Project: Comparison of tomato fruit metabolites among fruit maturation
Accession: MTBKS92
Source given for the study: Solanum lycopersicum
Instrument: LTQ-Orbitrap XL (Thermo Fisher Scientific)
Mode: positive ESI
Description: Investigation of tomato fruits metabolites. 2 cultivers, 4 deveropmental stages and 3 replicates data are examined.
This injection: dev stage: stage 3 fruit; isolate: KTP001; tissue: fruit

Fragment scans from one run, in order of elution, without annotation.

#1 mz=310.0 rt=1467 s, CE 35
m/z,intensità
114.0,3
201.8,4
204.0,8
207.9,2
209.0,2
243.9,15
245.1,2
245.9,26
246.9,4
267.9,34
281.9,78
292.2,5
309.9,100

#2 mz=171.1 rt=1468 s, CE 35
m/z,intensità
71.9,6
88.8,87
110.8,4
129.8,4
152.8,12
171.0,100

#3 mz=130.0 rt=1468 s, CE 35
m/z,intensità
83.8,24
101.9,1
111.9,1
129.8,100

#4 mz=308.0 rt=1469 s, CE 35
m/z,intensità
179.0,2
201.9,10
207.9,2
208.9,3
243.9,44
245.0,7
265.9,32
272.7,2
279.9,75
281.0,2
290.1,7
290.9,3
308.0,100

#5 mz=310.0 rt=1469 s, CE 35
m/z,intensità
113.8,3
201.9,4
203.8,7
208.0,2
208.9,2
244.0,11
245.8,29
247.0,3
267.8,32
281.9,77
292.1,7
309.8,100

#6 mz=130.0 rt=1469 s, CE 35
m/z,intensità
83.8,23
111.9,1
129.9,100

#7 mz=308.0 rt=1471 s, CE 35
m/z,intensità
175.0,2
180.0,2
201.9,12
208.1,2
209.1,4
243.9,42
244.9,8
265.8,30
279.9,72
281.0,2
290.0,7
291.0,2
307.9,100

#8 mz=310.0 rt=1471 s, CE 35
m/z,intensità
113.9,2
201.9,4
203.9,8
207.9,3
209.1,2
243.9,14
245.2,3
245.9,28
247.0,3
267.9,34
282.0,79
292.0,6
309.9,100

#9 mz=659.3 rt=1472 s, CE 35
m/z,intensità
303.1,4
506.2,4
627.1,100
641.2,2

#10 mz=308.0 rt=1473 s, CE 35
m/z,intensità
164.0,1
174.9,2
179.1,2
201.8,13
207.9,4
209.0,3
243.9,43
245.0,9
265.9,33
279.9,71
280.8,2
290.1,9
291.0,2
307.9,100

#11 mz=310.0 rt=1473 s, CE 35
m/z,intensità
113.9,3
201.9,3
203.9,8
208.1,3
209.1,2
239.7,2
244.0,14
245.8,29
247.0,5
267.8,40
281.9,82
292.0,7
309.9,100

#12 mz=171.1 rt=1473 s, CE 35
m/z,intensità
71.7,6
88.8,83
110.9,4
124.9,2
129.7,3
152.9,14
171.0,100

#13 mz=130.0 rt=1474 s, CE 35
m/z,intensità
83.8,24
101.9,1
111.9,1
129.8,100

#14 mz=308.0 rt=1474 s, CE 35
m/z,intensità
174.9,2
178.9,2
201.9,10
208.0,4
209.1,5
243.9,45
245.0,8
265.8,37
279.9,78
280.9,2
290.1,6
291.1,2
307.9,100

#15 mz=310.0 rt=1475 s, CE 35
m/z,intensità
113.9,3
176.8,2
201.9,4
203.8,7
208.1,2
209.0,3
243.9,14
245.1,3
246.0,26
246.9,3
267.9,36
281.9,86
292.0,8
309.9,100

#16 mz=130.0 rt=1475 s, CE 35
m/z,intensità
83.8,23
101.9,1
112.0,1
129.8,100

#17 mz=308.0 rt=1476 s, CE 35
m/z,intensità
175.0,2
178.9,2
180.0,2
201.9,10
207.9,2
209.1,3
243.9,41
245.0,6
265.9,32
266.9,2
272.1,2
279.9,77
289.5,2
290.2,4
291.0,3
308.0,100

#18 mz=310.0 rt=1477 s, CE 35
m/z,intensità
113.9,3
177.0,2
201.9,3
203.8,5
207.9,2
208.8,2
210.1,2
244.0,14
245.1,3
246.0,28
247.0,4
267.9,38
274.0,2
282.0,83
291.4,2
292.1,6
309.9,100

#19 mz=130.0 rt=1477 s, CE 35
m/z,intensità
83.8,24
101.9,1
109.7,1
111.9,1
129.8,100

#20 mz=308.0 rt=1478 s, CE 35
m/z,intensità
174.9,2
178.9,2
201.9,11
207.9,4
209.0,4
243.9,48
245.0,8
265.8,37
272.1,2
279.9,87
280.9,2
290.1,7
307.9,100

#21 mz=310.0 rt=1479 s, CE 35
m/z,intensità
113.9,2
201.8,4
203.9,8
208.0,2
208.9,2
209.9,2
244.0,12
245.8,32
246.9,4
267.9,36
281.9,83
292.0,6
309.9,100

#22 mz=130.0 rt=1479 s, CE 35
m/z,intensità
83.8,22
101.9,1
111.9,1
129.9,100

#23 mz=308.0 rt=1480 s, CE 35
m/z,intensità
175.0,2
178.9,2
201.9,9
208.0,3
209.0,3
243.9,38
244.9,5
265.8,32
279.9,70
289.4,2
290.2,6
307.9,100

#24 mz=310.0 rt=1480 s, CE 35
m/z,intensità
113.8,5
176.9,2
201.9,3
203.9,8
209.0,2
224.8,2
244.0,12
245.1,2
245.9,28
247.0,3
267.8,40
268.9,2
281.9,91
292.1,5
309.9,100

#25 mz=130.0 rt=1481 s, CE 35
m/z,intensità
83.8,23
101.9,1
109.8,1
111.9,1
113.0,1
129.8,100

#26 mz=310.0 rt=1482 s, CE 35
m/z,intensità
114.0,3
201.9,3
203.9,9
209.0,2
244.0,16
245.3,3
246.0,29
246.9,4
267.8,39
281.9,85
292.0,6
309.9,100

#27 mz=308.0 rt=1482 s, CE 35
m/z,intensità
174.9,2
201.8,12
208.0,2
209.0,5
244.0,38
245.0,7
265.8,34
279.9,77
280.9,2
290.0,6
291.0,3
307.9,100

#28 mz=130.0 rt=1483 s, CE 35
m/z,intensità
83.8,23
101.9,1
129.8,100

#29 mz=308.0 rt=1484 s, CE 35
m/z,intensità
174.8,3
178.8,2
201.9,12
208.1,2
209.0,2
244.0,46
245.0,5
265.8,35
279.9,74
281.0,2
290.1,7
291.1,3
307.9,100

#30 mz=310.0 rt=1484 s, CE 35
m/z,intensità
113.9,3
201.9,4
203.9,8
208.0,2
208.9,2
243.9,14
245.9,27
246.9,4
264.9,2
267.9,34
281.9,78
292.1,6
309.8,100
